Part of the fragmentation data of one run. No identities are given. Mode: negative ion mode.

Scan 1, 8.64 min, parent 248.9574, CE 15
[112.9877,0.963], [161.0254,0.741], [162.3547,1.000], [174.8600,0.778], [229.5231,0.889]

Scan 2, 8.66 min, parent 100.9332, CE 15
[100.9244,1.000]

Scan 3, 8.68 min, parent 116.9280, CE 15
[52.0351,0.246], [68.9749,0.101], [71.0169,0.051], [76.8937,0.094], [81.0322,0.065], [86.0501,0.094], [99.9256,1.000], [100.1324,0.163], [100.9248,0.214], [100.9912,0.058], [108.9184,0.072], [116.9267,0.167]

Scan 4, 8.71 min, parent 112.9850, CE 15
[81.6452,0.074], [83.9314,0.081], [99.9247,1.000]

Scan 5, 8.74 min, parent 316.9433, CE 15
[131.0333,0.775], [181.0463,0.425], [219.0887,0.575], [269.2061,1.000], [270.2112,0.625], [272.2275,0.576], [272.2339,0.624], [274.1423,0.450], [274.8831,0.450]

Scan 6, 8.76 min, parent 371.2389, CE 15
[70.9496,0.054], [115.9203,0.073], [140.9444,0.042], [143.0514,0.042], [165.0898,0.054], [168.1012,0.059], [194.1261,0.045], [265.7379,0.070], [280.2314,0.070], [297.2353,0.048], [297.2430,0.047], [301.6939,0.045], [315.2493,1.000], [315.8276,0.056], [315.8512,0.042], [316.2476,0.042], [316.2556,0.181], [317.2531,0.058], [329.8642,0.042], [333.2374,0.056], [338.1389,0.045], [351.1796,0.049]

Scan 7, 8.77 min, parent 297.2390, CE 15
[131.0782,0.421], [161.8910,0.333], [183.0118,0.790], [183.1397,0.456], [184.0201,0.333], [185.1168,1.000], [186.1237,0.351], [197.0638,0.351], [197.1497,0.235], [197.1569,0.958], [236.8258,0.263], [265.2485,0.263], [265.8555,0.404], [279.2372,0.281], [297.2431,0.474]

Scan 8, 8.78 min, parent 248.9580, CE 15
[52.0100,1.000], [150.0187,0.769]

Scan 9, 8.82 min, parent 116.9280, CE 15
[54.9377,0.061], [99.9252,1.000], [100.9253,0.383], [101.9275,0.091], [103.0896,0.078], [104.9805,0.131], [114.1344,0.187], [116.9285,0.370]

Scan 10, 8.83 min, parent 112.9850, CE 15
[81.4992,0.260], [97.9307,0.079], [99.9254,1.000]

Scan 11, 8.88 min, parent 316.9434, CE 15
[86.9508,0.755], [112.9841,0.978], [114.9361,0.511], [116.9248,0.444], [129.8709,0.311], [148.9014,1.000], [186.8546,0.333], [227.0688,0.689], [266.9899,0.511], [302.1364,0.511], [308.2806,0.355]

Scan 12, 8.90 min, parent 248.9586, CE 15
[55.0228,0.317], [65.0768,0.483], [98.1362,0.617], [99.0937,0.379], [99.9238,0.250], [109.9582,0.267], [110.0807,0.246], [110.1061,0.432], [114.9221,0.350], [116.9262,0.283], [138.1104,0.317], [142.0322,0.467], [154.1285,0.233], [160.9565,0.467], [162.2001,1.000], [167.9566,0.616], [177.8123,0.366], [201.0328,0.317], [218.2257,0.950], [223.2111,0.767], [232.1182,0.317], [243.2741,0.300]

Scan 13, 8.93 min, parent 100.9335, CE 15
[69.3984,1.000]

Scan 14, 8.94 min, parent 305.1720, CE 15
[92.9957,0.252], [96.9580,0.471], [96.9614,0.153], [100.9323,0.135], [100.9365,1.000], [103.0396,0.336], [121.0281,0.238], [172.0757,0.266], [192.1500,0.224], [197.0262,0.420], [206.1612,0.266], [209.0207,0.435], [238.8306,0.673], [269.0594,0.294]

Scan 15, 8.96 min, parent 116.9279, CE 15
[59.0799,0.083], [65.9301,0.209], [76.0005,0.107], [77.0171,0.073], [95.8554,0.190], [99.9254,1.000], [100.0776,0.078], [100.9248,0.316], [101.9237,0.107], [105.0538,0.078], [114.1003,0.102], [116.9287,0.423]

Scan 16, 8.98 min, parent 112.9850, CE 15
[99.9247,1.000], [100.9322,0.312]

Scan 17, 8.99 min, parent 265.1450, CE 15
[96.9601,1.000], [97.9598,0.103], [98.9544,0.110], [125.9371,0.125], [141.0900,0.125], [164.0276,0.103], [164.0348,0.359], [168.0779,0.177], [182.1705,0.146], [191.2191,0.162], [248.8232,0.206], [265.1444,0.772]

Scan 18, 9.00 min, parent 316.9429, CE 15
[57.5468,1.000], [113.1116,0.685], [116.9312,0.369], [271.2198,0.869]

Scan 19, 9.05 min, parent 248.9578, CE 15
[96.9608,0.875], [234.1099,1.000]

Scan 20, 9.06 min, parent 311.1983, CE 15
[94.0429,0.379], [94.9094,0.129], [98.9398,0.185], [98.9546,0.145], [100.9330,0.161], [116.9288,0.145], [119.0497,0.185], [147.1135,0.121], [149.0963,0.274], [149.9071,0.177], [183.0106,1.000], [183.0154,0.499], [189.8501,0.185], [196.0597,0.113], [197.0271,0.262], [197.0321,0.229], [239.0733,0.266], [249.2211,0.185], [250.9933,0.145], [252.9731,0.201]

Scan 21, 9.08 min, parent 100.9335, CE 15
[99.9234,0.279], [99.9263,0.113], [100.9354,1.000]

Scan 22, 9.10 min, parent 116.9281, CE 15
[58.0238,0.169], [78.0212,0.164], [81.0109,0.170], [90.9773,0.135], [94.9892,0.152], [99.9252,1.000], [100.9265,0.152], [101.9233,0.114], [111.0557,0.127], [116.9280,0.346], [116.9320,0.531]

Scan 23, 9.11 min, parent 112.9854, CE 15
[99.9159,0.134], [99.9249,1.000]

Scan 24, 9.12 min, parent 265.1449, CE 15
[79.9574,0.114], [96.9577,0.275], [96.9614,0.507], [98.9552,0.178], [138.0135,0.158], [159.8936,0.124], [193.9663,0.134], [207.0661,0.119], [210.0326,0.124], [265.1462,1.000]

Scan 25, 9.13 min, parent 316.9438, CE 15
[96.9583,0.965], [112.9843,0.793], [218.8848,0.586], [271.2223,0.862], [272.7841,0.655], [275.0340,0.689], [293.1159,1.000]

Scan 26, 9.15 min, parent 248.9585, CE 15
[60.0468,0.306], [84.8699,0.756], [85.0977,0.302], [88.9107,0.380], [90.8955,0.387], [107.0975,0.339], [107.1240,0.581], [110.1026,0.887], [127.1340,0.339], [139.9490,0.758], [151.0744,0.839], [156.9220,0.387], [162.0723,0.290], [169.1562,0.371], [181.1105,0.387], [184.1295,0.403], [189.9548,0.452], [195.9114,0.500], [205.1585,0.339], [208.2486,0.532], [221.7937,0.339], [242.7448,1.000]

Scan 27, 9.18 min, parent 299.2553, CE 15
[116.9265,0.014], [128.1121,0.017], [153.1277,0.020], [155.1416,0.019], [169.1574,0.027], [185.0115,0.018], [186.1077,0.025], [198.0253,0.020], [201.2109,0.014], [225.8127,0.027], [251.2398,0.018], [253.2535,0.042], [254.0108,0.022], [260.9878,0.017], [281.2443,0.042], [282.1159,0.022], [297.2398,0.026], [299.2564,1.000]

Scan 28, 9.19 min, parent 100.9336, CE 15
[99.9238,0.545], [100.0602,1.000]

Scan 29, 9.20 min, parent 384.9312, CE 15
[97.0046,0.109], [112.9851,1.000], [116.9272,0.472], [136.9073,0.138], [138.9088,0.291], [141.0920,0.160], [155.0735,0.334], [182.9619,0.160], [183.0119,0.305], [189.0533,0.145], [204.9033,0.160], [205.8407,0.138], [207.9009,0.429], [218.8500,0.131], [248.0398,0.182], [254.9275,0.153], [255.2795,0.116], [293.2784,0.109], [312.8104,0.247], [339.2006,0.102], [339.9359,0.131], [340.2019,0.589]

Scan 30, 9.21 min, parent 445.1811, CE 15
[81.8910,0.468], [94.9809,0.468], [102.9334,0.340], [174.9555,0.511], [187.0062,0.340], [194.9003,0.319], [199.8476,1.000], [206.8988,0.426], [208.8975,0.532], [210.8235,0.958], [231.1273,0.319], [239.0573,0.340], [240.8344,0.404], [264.8553,0.383], [269.1132,0.766], [287.8749,0.319], [288.1140,0.319], [312.8669,0.383], [348.0656,0.511], [371.1241,0.511], [403.3613,0.319], [427.0540,0.319]

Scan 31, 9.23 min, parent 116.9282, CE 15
[50.0263,0.056], [51.9374,0.060], [52.9587,0.057], [57.0528,0.076], [63.0749,0.076], [64.0031,0.056], [82.0540,0.167], [85.9258,0.088], [92.9001,0.079], [93.8740,0.072], [99.9251,1.000], [100.9276,0.064], [101.0469,0.094], [101.9243,0.171], [107.0925,0.062], [109.8840,0.127], [111.0955,0.116]

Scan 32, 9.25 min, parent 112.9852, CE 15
[97.9300,0.091], [99.9273,1.000]

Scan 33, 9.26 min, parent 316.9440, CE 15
[97.9293,0.718], [116.9314,1.000], [199.8522,0.667], [203.1431,0.667], [260.8842,0.385]

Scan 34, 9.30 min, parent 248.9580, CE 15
[84.9888,0.655], [121.0270,0.965], [124.0655,1.000], [135.8914,0.759], [158.9179,0.552], [188.1213,0.724]

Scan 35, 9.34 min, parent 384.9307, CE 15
[112.9873,1.000], [115.9210,0.456], [116.9255,0.588], [152.0233,0.248], [158.1069,0.397], [170.8604,0.279], [183.0115,0.235], [184.8761,0.250], [206.8995,0.412], [209.0774,0.294], [219.0234,0.338], [227.2026,0.323], [243.1912,0.250], [267.0771,0.441], [274.7853,0.250], [288.0679,0.279], [301.1779,0.221], [339.2025,0.382], [339.6979,0.529], [340.2032,0.338], [341.1174,0.338], [344.1891,0.294]

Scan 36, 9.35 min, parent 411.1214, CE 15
[76.0036,0.333], [100.9326,0.373], [102.9344,0.347], [115.9212,0.280], [118.9317,0.253], [138.9103,0.907], [146.9344,0.373], [146.9395,0.545], [153.9606,0.267], [173.0754,0.373], [192.9726,0.427], [196.8670,0.413], [206.8964,1.000], [210.8646,0.427], [220.1358,0.387], [229.1790,0.347], [296.8182,0.440], [309.1851,0.373], [312.8977,0.360], [317.0545,0.280], [347.0707,0.387], [394.1174,0.333]

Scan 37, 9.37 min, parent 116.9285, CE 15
[55.9904,0.182], [60.0750,0.206], [68.0113,0.155], [72.8783,0.282], [94.8548,0.173], [99.9257,1.000], [100.0270,0.173], [101.9241,0.255], [116.9284,0.598]

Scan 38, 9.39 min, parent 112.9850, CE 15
[99.9256,1.000]

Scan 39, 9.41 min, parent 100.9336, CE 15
[100.9347,1.000]

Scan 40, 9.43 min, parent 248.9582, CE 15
[60.0143,0.273], [67.8970,0.273], [111.0047,0.252], [111.9007,0.283], [116.9292,0.727], [118.9293,0.252], [133.0760,0.475], [148.1026,0.343], [163.0689,0.354], [168.1866,0.283], [175.8232,0.444], [191.1244,0.394], [191.7717,0.293], [204.8011,0.364], [205.1579,0.303], [210.9334,0.252], [214.9069,0.374], [220.2693,0.273], [225.8238,0.394], [226.8551,0.293], [230.9664,0.333], [246.9761,1.000]

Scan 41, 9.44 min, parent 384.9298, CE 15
[71.0757,0.273], [112.9848,0.673], [116.9288,0.636], [136.8910,0.400], [138.9113,0.563], [191.9931,0.382], [199.8476,0.309], [206.8958,0.455], [210.9694,0.473], [225.8697,0.309], [235.9073,0.291], [249.0697,0.309], [250.8419,0.509], [251.1281,0.854], [261.8574,0.255], [310.2739,0.473], [322.8738,0.291], [339.1938,1.000]

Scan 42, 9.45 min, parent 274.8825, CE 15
[96.9635,0.283], [115.9202,0.185], [116.9210,0.173], [138.9103,1.000], [149.9948,0.315], [159.0794,0.217], [172.9662,0.239], [173.1068,0.261], [199.8507,0.402], [206.8993,0.283], [258.8387,0.304]

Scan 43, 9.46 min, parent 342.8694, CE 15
[132.0575,0.306], [138.9108,1.000], [169.9312,0.551], [177.1293,0.612], [178.8973,0.571], [197.0541,0.326], [206.8976,0.347], [207.8959,0.326], [209.0813,0.633], [219.8582,0.306], [223.8409,0.408], [251.2364,0.612], [281.2649,0.612], [299.2555,0.306], [315.2525,0.775]

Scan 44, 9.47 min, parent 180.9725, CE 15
[58.0709,0.493], [85.9225,0.307], [109.0308,0.385], [116.9276,0.231], [118.0037,0.247], [119.0499,1.000], [161.8878,0.632], [164.8662,0.339]

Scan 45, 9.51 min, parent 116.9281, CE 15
[51.9643,0.071], [55.0420,0.080], [60.9286,0.041], [61.0934,0.088], [69.0675,0.052], [69.9441,0.073], [79.0458,0.052], [89.9436,0.058], [92.0925,0.058], [92.9321,0.044], [94.0170,0.044], [96.0305,0.041], [99.9263,1.000], [100.0734,0.193], [100.9244,0.063], [101.8769,0.118], [104.0241,0.052], [104.1377,0.071], [104.9760,0.126], [112.0425,0.052], [116.9277,0.574]

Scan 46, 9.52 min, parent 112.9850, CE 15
[77.8308,0.050], [99.9261,1.000]

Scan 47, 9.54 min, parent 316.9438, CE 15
[97.9309,0.386], [112.9820,0.325], [115.9210,0.305], [116.0336,0.915], [116.9257,0.329], [116.9301,1.000], [117.0768,0.569], [158.9769,0.671], [181.0484,0.427], [196.1682,0.630], [199.8508,0.752], [200.8505,0.671], [206.0103,0.344], [206.9056,0.488], [210.8833,0.386]

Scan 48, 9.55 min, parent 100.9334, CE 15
[84.9288,1.000]

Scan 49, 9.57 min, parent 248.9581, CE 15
[57.0893,0.603], [58.0282,0.765], [100.9305,0.412], [104.0337,1.000], [109.0499,0.515], [110.1186,0.618], [111.9861,0.529], [116.9279,0.809], [116.9538,0.676], [139.9425,0.323], [145.9615,0.574], [147.0423,0.456], [147.1938,0.412], [167.0496,0.515], [220.0153,0.412], [221.8698,0.397], [232.8279,0.397], [233.0774,0.456], [237.7516,0.382], [242.9251,0.559], [246.7205,0.926], [246.7769,0.809]

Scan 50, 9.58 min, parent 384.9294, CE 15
[92.9192,0.283], [99.9253,0.138], [110.8945,0.188], [112.9862,1.000], [112.9993,0.138], [115.9208,0.120], [116.9259,0.189], [118.9244,0.130], [138.8916,0.239], [138.9074,0.327], [150.0301,0.132], [162.0750,0.214], [171.0306,0.164], [181.0468,0.164], [197.0818,0.164], [206.8949,0.264], [229.1061,0.176], [249.0287,0.126], [301.2122,0.138], [309.8547,0.170], [339.1982,0.384], [371.9211,0.277]

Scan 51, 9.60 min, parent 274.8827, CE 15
[100.9258,0.440], [105.0321,0.533], [116.9302,0.440], [126.0099,0.253], [128.9269,0.200], [138.9079,1.000], [139.9103,0.880], [157.9295,0.200], [175.0105,0.320], [176.8930,0.200], [177.8996,0.440], [192.9510,0.453], [196.8992,0.187], [209.9259,0.200], [214.9123,0.320], [217.9516,0.200], [219.9432,0.347], [251.1092,0.253]

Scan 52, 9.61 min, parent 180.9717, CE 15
[116.9302,1.000], [140.9385,0.256], [157.0495,0.306]

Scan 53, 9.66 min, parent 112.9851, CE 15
[55.1365,0.097], [69.4609,0.213], [78.7123,0.213], [99.9245,1.000], [99.9289,0.255]

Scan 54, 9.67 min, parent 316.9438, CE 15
[112.9855,0.743], [116.9277,1.000], [123.0430,0.174], [138.9113,0.139], [156.9219,0.130], [160.9789,0.125], [169.0095,0.104], [199.0756,0.174], [199.8503,0.132], [200.8485,0.097], [206.9665,0.125], [232.8284,0.431], [271.2240,0.139], [273.1064,0.153], [298.7956,0.111]

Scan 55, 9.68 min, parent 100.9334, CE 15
[83.9287,0.536], [100.9368,1.000]

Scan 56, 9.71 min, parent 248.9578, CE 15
[70.0759,0.449], [79.9330,0.293], [81.1035,0.500], [89.9590,0.321], [94.0223,0.372], [107.9492,0.269], [119.0355,0.333], [127.9904,0.346], [132.1464,0.269], [137.0255,0.526], [141.0592,1.000], [159.8928,0.244], [199.9896,0.333], [200.1071,0.372], [202.7843,0.321], [203.8627,0.282], [206.8447,0.282], [220.9407,0.295], [230.0403,0.269], [234.1115,0.641], [238.9182,0.397], [243.7374,0.269]

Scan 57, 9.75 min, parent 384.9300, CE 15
[98.9545,0.296], [99.9415,0.389], [112.9855,1.000], [136.9126,0.370], [139.9128,0.444], [151.0515,0.500], [167.0316,0.426], [199.8536,0.389], [201.8520,0.500], [227.9966,1.000], [234.9218,0.259], [248.0665,0.333], [299.1688,0.722], [357.1493,0.315]

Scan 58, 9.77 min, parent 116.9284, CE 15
[56.0306,0.145], [69.0897,0.214], [83.9150,0.168], [83.9324,0.168], [99.9247,1.000], [99.9292,0.150], [100.9248,0.122], [101.9257,0.183], [115.1378,0.115], [116.9271,0.826]

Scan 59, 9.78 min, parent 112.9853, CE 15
[99.9255,1.000], [100.0941,0.090]

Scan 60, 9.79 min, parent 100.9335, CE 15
[99.9246,1.000]

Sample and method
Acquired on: Waters SYNAPT G2-S
